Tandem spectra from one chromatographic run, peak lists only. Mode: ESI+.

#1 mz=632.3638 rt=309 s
89.0583:886 125.0981:654 126.0981:323 137.1318:345 161.1328:457 171.1044:429 189.0935:288 205.1237:352 215.1276:999 227.1223:605 228.1399:429 239.1635:422 245.1395:528 307.1730:366 337.2283:338 349.1920:330 361.1992:288 369.2249:345 387.2414:563 425.2257:521 441.2468:703 452.8323:295 469.2423:408 541.8096:302 553.3306:535 569.3229:295 593.3431:295 594.3236:316 611.3494:640 615.3427:380 617.3644:295 629.3398:752 629.3716:921 629.8251:345 630.3137:605 630.3882:921

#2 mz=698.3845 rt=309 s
89.0607:397 133.0846:211 135.1175:134 149.0949:143 163.1108:160 171.1029:325 177.1236:166 185.1147:163 189.0437:137 199.1310:311 215.1275:999 216.1319:200 227.1296:134 259.1538:120 271.1711:111 279.2310:120 335.2184:154 339.2567:200 397.2155:134 401.2146:120 437.2221:126 511.2396:120 537.1512:117 537.2979:134 593.8193:126 642.4242:131 664.4451:117 668.3876:126 677.3596:117 694.8733:197 695.3636:605 695.4279:559 695.8683:254 696.3607:120 696.4102:328 698.3790:751

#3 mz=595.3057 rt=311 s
83.0947:57 111.0893:57 133.0790:52 156.0099:57 157.0902:55 159.1131:61 183.0994:53 197.1178:60 199.1291:57 213.1172:60 225.1144:71 239.1602:53 265.0819:52 271.1428:59 281.1329:60 293.0786:56 305.1321:67 311.1689:60 405.2006:55 407.2016:172 409.2190:88 410.2163:69 423.2112:103 511.3232:53 539.3253:59 557.3401:76 575.2789:156 576.2801:81 592.2730:56 592.3257:129 592.3868:65 593.2951:196 593.3327:381 593.4380:55 593.7039:53 595.3093:999

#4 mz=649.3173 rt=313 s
123.1170:46 133.0562:65 135.0837:87 157.0985:55 183.1045:51 191.1042:51 199.1308:112 229.1676:76 235.0921:68 241.1478:53 245.1408:112 249.1075:48 251.1743:56 263.0774:60 267.1221:48 321.2466:108 335.2112:53 337.1036:71 419.2108:56 437.2109:66 467.2351:63 473.2755:56 501.2994:47 549.8254:52 611.3608:48 615.2886:50 628.4177:56 630.3944:61 631.3600:102 645.4033:63 646.3711:108 646.4211:225 647.3022:65 647.3737:235 647.4079:247 649.3217:999

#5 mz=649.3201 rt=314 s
79.0524:37 133.0903:69 157.0840:35 167.1026:40 171.1006:31 177.1140:52 184.0722:58 185.1245:41 199.1308:73 215.1263:44 227.1400:44 235.0945:34 249.1142:41 251.1215:42 253.1469:52 271.1556:33 273.1535:61 321.2414:72 324.2584:91 335.2209:116 337.2347:37 363.2202:48 437.2724:36 463.2726:38 589.3477:36 611.3471:46 615.3865:34 636.4011:37 645.3928:45 645.8388:37 646.3735:145 646.4133:176 646.8679:37 647.3721:202 647.4254:191 649.3190:999

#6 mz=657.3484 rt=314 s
89.0615:157 125.0978:136 161.0988:229 171.1074:163 181.1225:154 199.1289:180 213.1120:131 215.1282:206 227.1291:999 241.0828:189 246.1553:139 309.1734:203 310.1817:136 347.2140:195 349.1715:136 379.2060:142 397.2282:145 398.2233:145 415.2420:305 451.2293:168 467.2400:168 469.2445:604 470.2371:200 621.3225:273 637.4045:157 639.3402:183 640.3491:168 641.3568:206 641.4036:195 643.3776:142 653.8522:177 654.3614:392 654.8859:221 655.2437:151 655.2977:183 655.3859:462

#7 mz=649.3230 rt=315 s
133.0841:94 135.1207:62 147.1158:95 163.1139:65 177.1128:134 215.1214:124 227.1289:143 241.0757:64 249.1034:72 255.1547:85 267.1204:65 283.1522:88 289.1484:67 305.1374:67 335.2157:127 351.2207:74 369.8533:64 381.2617:78 388.2137:62 407.3081:65 423.2238:69 437.2424:62 459.2442:76 461.2838:71 565.7347:64 582.3533:71 628.4130:76 630.3702:76 634.8629:69 636.3682:85 645.4202:125 646.3725:210 646.8874:118 647.3525:328 647.3950:300 649.3182:999

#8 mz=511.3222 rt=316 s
79.0550:46 81.0673:58 133.0850:82 133.1045:74 134.0883:37 146.1009:46 161.0933:53 171.1148:50 191.1063:46 195.1150:61 196.1173:39 197.0885:45 199.1394:42 245.1505:58 247.1673:55 249.2053:50 263.0729:42 281.1336:58 298.6743:40 325.1299:46 327.2067:79 329.1882:39 339.2440:50 353.2325:53 355.1283:59 371.2389:49 381.2663:46 383.1885:55 425.2987:56 459.7705:48 477.3246:46 492.3305:50 494.3057:40 509.3228:307 509.8039:45 511.3252:999

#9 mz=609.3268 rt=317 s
93.0556:51 125.0953:77 142.0863:54 153.0858:54 154.0820:93 155.1075:64 157.0935:71 166.0804:50 173.1340:60 185.1285:63 199.1291:129 227.1268:70 230.1155:50 251.1276:53 275.1949:56 278.1479:53 293.2066:74 319.1305:75 321.1555:50 324.2616:53 326.6600:58 343.1669:53 383.2140:54 421.2201:77 425.2580:61 426.3239:210 427.3211:117 427.3526:149 448.2484:54 523.2952:53 588.3775:60 589.3681:74 606.3840:125 607.3165:424 607.3821:156 609.3262:999

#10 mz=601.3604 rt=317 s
97.1008:46 105.0713:47 121.0682:62 125.0948:67 133.0822:59 133.0979:47 151.1169:47 165.0923:55 175.0892:49 215.1290:53 227.1281:152 275.1979:52 293.2073:51 308.1893:45 331.1840:77 383.2109:51 397.2505:61 413.2375:70 415.2337:62 423.2408:52 425.3444:44 441.2504:71 563.3287:47 563.3870:46 565.3442:60 581.3250:64 583.3527:67 583.3832:47 583.4106:45 584.3559:75 585.3292:51 587.3696:47 598.3607:85 599.3757:999 599.4350:60 599.8386:55

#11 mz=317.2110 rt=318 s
83.0852:143 95.0857:74 97.1001:79 109.1035:86 119.0817:120 135.1167:158 147.1149:108 155.1442:112 159.1201:182 161.1336:88 163.1138:74 163.1473:69 165.1297:91 166.1298:93 171.1142:103 177.1490:65 179.1541:86 185.1329:96 186.1409:103 199.1277:72 201.1352:91 207.0353:96 215.1637:79 221.0517:67 225.0380:67 233.1095:100 241.1890:124 243.2067:163 251.2272:76 253.1931:120 271.2041:143 273.1041:74 287.1407:69 299.1944:67 315.1878:122 317.2082:999

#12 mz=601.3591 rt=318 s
81.0690:60 109.0995:89 125.0954:125 133.0886:88 151.1101:129 191.1170:79 199.1342:63 211.1617:52 227.1299:260 229.1426:140 233.0696:56 253.1445:97 297.2180:63 303.2303:57 333.1980:94 387.2354:94 395.1810:62 395.2381:54 400.2551:56 411.2335:98 413.2144:124 413.2556:54 415.2247:56 416.2350:65 441.2412:91 565.3243:94 566.3441:60 567.3133:109 581.3345:84 583.3532:133 585.3350:54 591.3353:87 598.3546:175 598.3965:66 599.3720:999 599.8188:56

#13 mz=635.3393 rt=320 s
85.0268:39 101.0544:39 125.0963:40 133.0806:40 160.1188:43 184.0744:42 199.1368:75 201.1390:47 212.1428:39 227.1300:40 239.1610:42 249.1093:97 299.2730:46 317.2072:40 319.1894:41 319.2218:55 321.2432:60 342.2984:41 383.7258:44 388.2437:44 447.2333:72 455.0995:52 457.2422:44 463.7504:40 473.7160:45 475.2253:53 476.2292:47 520.3505:58 589.7277:43 603.3961:51 605.8739:56 617.3412:46 632.3407:120 632.8611:106 633.3656:491 635.3383:999

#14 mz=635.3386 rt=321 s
87.0428:58 89.0582:75 95.0486:58 95.0839:69 117.0912:65 125.0634:67 125.0954:111 133.0881:89 184.0733:53 189.0545:54 199.1335:78 215.1247:99 223.1488:50 241.1453:83 294.1667:53 299.1869:53 307.1586:108 307.1925:78 318.2107:65 323.1825:50 371.2436:57 372.2758:58 381.1407:56 417.2305:57 475.2404:69 478.1713:57 537.3378:95 598.3101:50 601.3871:52 631.8366:62 632.3997:136 632.6586:57 633.2766:57 633.3269:134 633.3813:324 635.3416:999

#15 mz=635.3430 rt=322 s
89.0521:59 125.1029:65 134.0875:62 135.0754:64 155.0843:91 171.1401:99 177.1131:91 187.1196:69 199.1314:136 215.1314:87 241.1488:77 272.2212:64 280.1726:59 293.2122:101 307.1687:87 319.2199:77 321.2505:69 323.2478:64 324.2684:76 346.2073:91 365.1266:71 404.2013:65 439.1953:77 599.3640:64 614.4274:62 615.3723:72 621.3596:59 624.8553:64 626.3373:71 632.3585:112 632.4178:74 632.8448:114 633.2845:67 633.3671:510 633.4559:104 635.3450:999

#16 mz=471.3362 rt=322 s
83.0453:62 84.0436:66 97.0711:64 107.0500:109 125.0969:66 127.0770:62 137.1299:91 153.0928:66 171.8031:105 186.0866:109 191.1053:99 220.1340:80 243.1856:68 253.1143:62 263.2006:78 275.2079:62 285.1945:113 293.2244:66 317.2211:76 351.1142:70 355.1842:93 387.1544:105 405.1614:72 415.2525:62 423.1649:72 428.1764:214 433.3123:72 435.3251:80 451.2752:62 453.3098:101 453.3475:152 454.3383:93 468.3112:80 468.3415:134 469.3120:358 471.3322:999

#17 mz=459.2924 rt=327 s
81.0682:48 84.0437:68 91.0516:51 107.0844:47 111.0705:39 111.0968:38 133.1016:50 135.1187:46 145.1030:44 151.1443:42 155.0771:57 155.1064:40 182.1327:39 195.0350:47 197.0458:55 232.1262:44 235.2181:48 243.0915:39 247.1719:67 263.1944:40 274.1809:43 297.1906:40 309.2227:39 349.7255:51 377.3076:50 394.7585:43 405.2956:53 425.2863:52 428.2904:47 438.2556:39 441.3313:64 443.3458:42 456.2400:42 456.7559:78 457.3190:138 459.2940:999

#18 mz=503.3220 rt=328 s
83.0864:52 93.0668:70 95.0472:43 105.0639:53 119.0830:83 127.1145:97 147.1272:43 150.1023:39 155.0919:43 184.1352:42 185.0891:39 185.1236:42 186.0858:42 193.1204:40 194.1152:42 196.1425:42 199.1327:55 207.1017:52 211.0946:47 233.0576:45 235.1993:58 262.1692:55 275.1351:44 275.2033:45 347.1844:82 354.2090:44 441.3308:42 484.3298:60 485.3163:57 488.2510:42 500.2348:49 500.2791:77 500.7653:48 501.2798:140 501.3376:130 503.3217:999

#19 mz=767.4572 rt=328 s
115.0629:41 125.0978:65 137.1032:43 137.1354:50 153.0885:80 167.1102:39 215.1264:119 216.1306:40 227.1278:59 227.1656:47 233.1218:41 253.1498:44 287.1522:58 303.1757:46 309.1638:40 321.2405:39 355.2735:46 419.2214:52 437.2160:39 441.2857:39 511.3154:44 511.3392:42 579.3562:75 592.3368:40 669.9958:40 707.3707:48 751.4386:69 763.4349:154 763.8610:43 763.9350:64 764.4363:142 764.9597:79 765.3945:164 765.4459:378 765.9509:100 767.4571:999

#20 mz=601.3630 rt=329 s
89.0603:294 95.0837:306 97.1028:583 117.0869:318 120.0852:306 125.0936:393 133.0835:410 133.1045:283 151.1101:312 157.1171:219 171.1002:214 177.0602:237 191.1019:393 199.1296:549 215.1281:658 223.1662:219 227.1281:999 259.1457:219 291.1977:214 379.2179:237 397.2161:803 401.2183:375 411.2433:225 413.2548:532 415.2298:641 425.3320:214 441.2947:219 459.2522:225 513.6118:231 567.3246:277 583.3539:566 585.3216:491 598.3349:497 598.8270:370 599.1702:277 599.3680:930

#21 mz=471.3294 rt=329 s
83.0844:47 113.0605:36 125.0955:39 133.0987:62 143.1044:61 157.0849:32 165.1645:39 179.0626:37 183.0355:35 193.1328:31 201.1701:45 209.1429:34 215.0626:38 223.1378:46 225.1526:33 233.1993:31 243.0692:36 254.1856:34 281.1931:38 293.2057:58 297.1900:45 369.1357:36 389.1469:31 405.1577:58 413.2551:31 423.1821:43 427.3188:33 435.2831:37 437.3358:46 454.2908:31 455.3535:49 457.3592:33 468.2867:55 469.2484:93 469.3151:384 471.3303:999

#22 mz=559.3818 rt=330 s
81.0674:22 95.0814:20 125.0936:30 149.1314:32 173.1304:19 174.0873:24 175.1092:27 191.0750:22 191.1382:21 202.1146:29 211.1695:19 223.1351:32 227.1274:41 245.1410:34 259.2202:21 276.1710:26 277.1169:23 277.2241:33 286.1545:21 291.1927:26 295.1753:25 319.2247:26 325.2924:31 355.2026:25 361.2918:20 367.2085:27 409.2135:25 460.2938:22 494.5297:23 521.3644:22 539.3511:58 541.2638:25 556.3418:58 556.6552:20 557.3633:324 559.3826:999

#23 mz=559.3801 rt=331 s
89.0476:35 135.1078:29 141.0880:23 154.1146:22 167.1080:25 177.1617:24 189.0517:23 189.1608:25 194.1300:27 211.1332:23 227.1263:25 230.1488:27 233.0705:29 243.2200:43 245.1398:67 247.1849:23 248.1759:23 286.1884:27 296.0612:23 351.2128:31 389.2320:31 415.2480:25 452.2390:29 505.4078:25 523.3309:27 524.3305:23 525.2850:25 538.7945:23 539.3906:29 540.3197:24 541.3221:24 543.3393:23 556.2919:23 556.3568:67 557.3564:236 559.3821:999

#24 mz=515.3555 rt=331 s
121.0737:25 157.1207:21 173.1172:49 184.0731:30 191.1350:31 196.0989:29 199.1346:33 228.0960:22 229.2010:26 243.0520:23 260.0914:27 260.1353:26 261.2206:36 263.1528:24 263.1956:22 275.2039:22 283.1553:24 307.2632:21 311.1630:22 325.1582:27 341.2315:22 353.2628:21 357.1839:47 360.6906:27 371.2135:33 379.1931:26 385.2122:27 454.3403:24 454.7095:28 481.2744:28 512.3236:86 512.3598:26 513.2869:93 513.3455:342 513.7828:29 515.3528:999

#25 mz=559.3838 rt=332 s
83.0827:47 93.0715:33 95.0865:42 123.0415:36 135.1215:29 177.1107:45 185.1050:32 187.1115:27 227.1357:62 237.1560:29 239.1461:38 245.1380:45 299.1714:30 307.1935:31 319.2385:41 337.2323:36 343.2232:36 355.2218:29 359.1827:29 371.1812:33 385.2188:34 386.2123:31 398.2172:32 400.1981:30 407.2321:28 417.2739:46 481.3370:35 483.8023:29 523.3487:34 527.3286:33 540.3033:29 540.3292:33 556.3505:114 557.2811:74 557.3683:328 559.3821:999

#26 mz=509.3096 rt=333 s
89.0606:80 99.0422:58 101.0592:47 110.1044:53 133.0980:53 152.1601:54 157.1554:49 165.1257:102 189.0909:78 189.1560:73 193.1778:51 223.1333:64 227.1207:51 227.1476:49 228.0850:62 233.0717:74 248.2032:67 288.1687:56 299.2357:64 313.6993:67 324.2602:49 327.1782:51 374.2115:54 375.2782:54 395.2502:54 397.1674:60 457.3662:54 465.2815:67 475.3731:53 487.7772:69 491.3777:58 495.3030:65 506.3170:120 507.2968:189 507.3416:107 509.3089:999

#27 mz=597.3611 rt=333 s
123.0417:73 127.0741:89 133.0827:166 147.1208:65 155.1033:61 163.1452:72 171.0950:63 171.1355:79 181.1009:73 223.1158:73 227.1297:93 227.1670:63 237.1251:79 263.1389:65 325.2665:166 335.2578:86 337.2455:73 337.2773:87 337.3187:63 338.2786:66 445.2411:87 491.2032:79 513.2067:65 539.4230:65 545.3931:68 559.2837:122 560.2913:73 579.3816:96 585.8947:87 593.8599:75 594.2570:63 594.3647:154 595.2686:82 595.3423:589 595.8406:73 597.3620:999

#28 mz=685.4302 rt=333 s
121.0984:211 132.0975:200 133.0824:232 145.1028:313 161.1372:319 177.1145:254 184.0689:329 211.1370:221 215.1176:286 221.1362:292 227.0709:264 245.0710:221 269.1358:216 293.1633:211 318.1614:286 325.2697:232 337.2268:324 397.2491:211 431.7796:194 461.2736:200 550.3125:281 618.3660:200 635.4235:248 643.3767:211 648.3900:227 653.3820:194 661.4160:232 669.4150:227 673.3610:259 677.9193:211 681.8925:259 682.3860:524 682.4213:572 682.8973:373 683.3810:999 683.8898:615

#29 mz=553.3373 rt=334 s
80.0541:43 89.0619:53 101.0580:60 111.0837:58 125.0967:58 127.1098:52 133.0830:69 145.0630:44 175.0659:43 194.1168:53 197.1261:48 209.1157:60 223.1709:44 245.1400:99 277.1426:44 295.2213:82 305.2424:68 325.2752:92 338.2308:45 347.2007:44 391.1917:60 415.2363:61 519.2595:42 533.3130:78 534.3779:48 535.3248:66 537.3392:45 538.3292:45 539.3197:44 542.3303:56 550.2892:69 550.3328:106 550.3690:92 551.3169:421 551.3552:295 553.3330:999

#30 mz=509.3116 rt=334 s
83.0494:114 95.0772:59 113.0677:65 144.1104:53 149.0922:50 153.0271:65 179.1809:53 184.1741:52 199.1329:147 205.1477:50 211.1682:61 213.1198:59 217.1370:52 229.0484:59 253.1765:70 263.1125:52 267.1425:50 283.2103:52 292.1965:53 303.1570:74 306.2522:52 311.1539:65 311.2358:55 325.2720:55 363.2521:103 367.2420:57 368.2027:52 376.1724:59 474.2958:57 475.3781:116 498.2623:65 506.2953:79 507.3190:182 507.7565:63 507.8021:66 509.3063:999

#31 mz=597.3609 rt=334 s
89.0615:216 98.9855:73 121.0881:104 133.0682:75 133.0842:104 144.0754:95 183.1383:79 185.1213:101 195.0998:104 215.1262:106 246.0827:84 251.0786:79 253.1355:119 281.1801:101 287.1492:84 322.0490:88 325.2639:73 337.2809:157 379.3008:75 385.6764:93 424.2057:82 437.2606:93 445.2409:203 539.3438:84 544.3723:104 565.3362:110 577.3020:93 581.3597:90 584.8273:77 589.8426:86 591.3256:82 594.3234:287 594.3752:101 595.3456:474 595.4014:104 597.3571:999

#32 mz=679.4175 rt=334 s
87.0435:54 133.0867:96 145.1001:46 176.1552:50 184.0674:51 191.1068:89 195.1416:49 199.1328:51 216.1331:51 227.1195:64 251.1632:51 277.2254:66 325.2744:83 337.2394:101 349.1791:47 362.2097:52 452.2998:46 469.2469:55 483.3225:44 487.2803:49 491.3094:54 492.2840:71 493.2823:52 495.2560:44 575.2893:62 645.3695:48 658.4540:47 660.4244:121 666.9190:48 675.8832:76 676.3787:110 676.4296:153 676.9014:66 677.3533:401 677.4409:180 679.4221:999

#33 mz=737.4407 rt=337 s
166.0899:122 177.1135:109 179.0722:122 185.1255:116 199.1318:132 201.1144:148 215.1273:344 226.1520:106 227.1235:160 259.1537:91 269.1126:119 294.2191:96 308.1987:127 321.1815:93 373.2199:88 407.2360:158 456.2435:93 467.1987:142 491.3627:116 505.3648:96 575.2734:91 627.0315:93 628.7175:129 702.3768:140 722.3384:96 730.4142:88 733.3914:127 733.4318:155 733.4813:101 733.9377:91 734.4224:310 734.9041:122 734.9545:101 735.4329:670 735.4736:443 737.4413:999

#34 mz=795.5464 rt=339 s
89.0563:35 171.1056:34 187.1461:46 189.1140:34 197.0941:37 199.1415:59 215.1281:44 227.1265:38 232.1326:33 233.0762:35 239.1726:44 241.1515:48 271.1615:37 286.1661:32 300.2434:32 307.2596:51 340.2007:42 367.1909:37 389.2379:34 401.1536:35 459.2847:48 463.2972:32 467.1990:65 594.8138:37 621.3577:41 624.3720:32 761.4409:35 775.4559:37 791.5076:285 791.9446:89 792.4656:72 792.5134:187 792.9489:57 793.4420:112 793.5085:99 795.5470:999

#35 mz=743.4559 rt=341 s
89.0579:198 125.0963:132 133.0864:234 153.0876:132 171.1020:291 189.1152:249 211.1411:144 215.1247:459 227.1317:999 277.2165:174 293.2175:201 319.2246:141 337.1818:195 397.2195:201 398.2208:150 399.2454:252 415.2330:363 455.2600:162 537.3521:150 538.3510:189 554.3430:135 555.3466:153 569.3387:306 570.3187:174 591.3704:141 689.4504:213 707.4384:132 708.4532:210 725.4390:294 728.4264:132 739.8948:159 739.9537:147 740.4257:333 741.4280:918 741.9272:372 743.4585:486

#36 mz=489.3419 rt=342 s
89.0566:118 93.0724:54 97.0627:71 135.1187:42 157.1017:38 175.1088:50 186.1195:40 189.0370:40 222.9670:48 227.1387:48 232.1785:40 244.2065:40 245.1381:84 249.1023:44 307.2521:60 317.1791:39 342.2327:38 365.1435:168 367.2805:44 383.1574:201 401.1647:176 415.3152:41 418.2811:45 419.1833:185 424.1762:68 428.3311:40 437.1823:48 442.1919:118 445.1665:38 455.3798:52 469.3170:59 471.2791:47 471.3336:39 473.3651:52 487.3403:65 489.3376:999

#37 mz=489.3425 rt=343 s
93.0675:51 133.0879:62 149.0945:42 149.1331:45 153.0939:38 209.1560:56 227.1242:53 231.0686:36 240.9816:33 258.9962:63 267.1734:35 277.0066:38 297.2505:33 304.2361:39 365.1441:72 371.2278:46 383.1489:125 401.1641:197 402.1756:42 408.3378:43 419.1720:93 424.1868:72 437.1889:50 442.1971:36 446.2308:38 447.2751:38 455.3383:39 469.3289:45 470.3264:34 471.3480:45 472.3061:42 473.3693:33 486.3420:57 487.2941:52 487.3587:71 489.3407:999

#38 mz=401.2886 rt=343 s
94.0628:37 113.0650:44 133.0879:37 140.1417:40 145.0641:47 149.1323:56 150.1376:34 156.1369:40 173.1182:41 183.1692:35 184.0701:47 188.9806:38 199.1384:37 201.1567:53 205.1009:35 205.2001:52 210.1893:35 219.2082:78 228.1035:41 228.1370:46 243.0504:34 255.2425:37 271.0977:52 281.2456:38 282.2757:35 283.0993:41 286.1768:50 310.0783:35 350.3197:44 366.3066:37 389.7061:55 390.2216:55 391.7115:49 399.2527:111 399.3040:110 401.2862:999

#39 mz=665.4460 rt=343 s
99.0803:50 133.0934:81 137.1291:54 199.1253:59 209.1910:67 215.1233:83 240.1626:56 245.1410:59 251.1528:52 273.1794:56 288.1909:55 291.2012:55 307.2651:196 311.1955:58 323.7110:50 349.2092:51 359.1868:64 415.2602:61 421.3199:73 439.3256:68 462.7632:52 496.9800:61 505.2810:51 543.3871:60 583.4441:73 583.4780:51 617.3671:60 651.3908:52 656.8914:52 662.3853:115 662.4194:120 662.8849:91 663.3312:814 663.3897:202 663.4599:127 665.4458:999

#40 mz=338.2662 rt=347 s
83.0487:43 93.0705:106 98.0654:45 111.0783:39 117.0654:61 121.0925:39 133.0645:39 141.1257:39 157.0671:51 158.1155:51 162.0358:37 165.1579:92 189.0747:39 199.0290:51 208.1308:33 213.1881:35 217.1394:39 223.0852:39 240.0957:33 243.2074:41 249.1722:47 255.1751:37 257.1894:51 261.2229:35 263.1555:33 266.1799:47 283.0812:53 285.2227:39 287.1194:41 291.2037:39 298.2888:53 305.1784:35 306.6801:69 316.6852:65 336.1974:57 338.2698:999
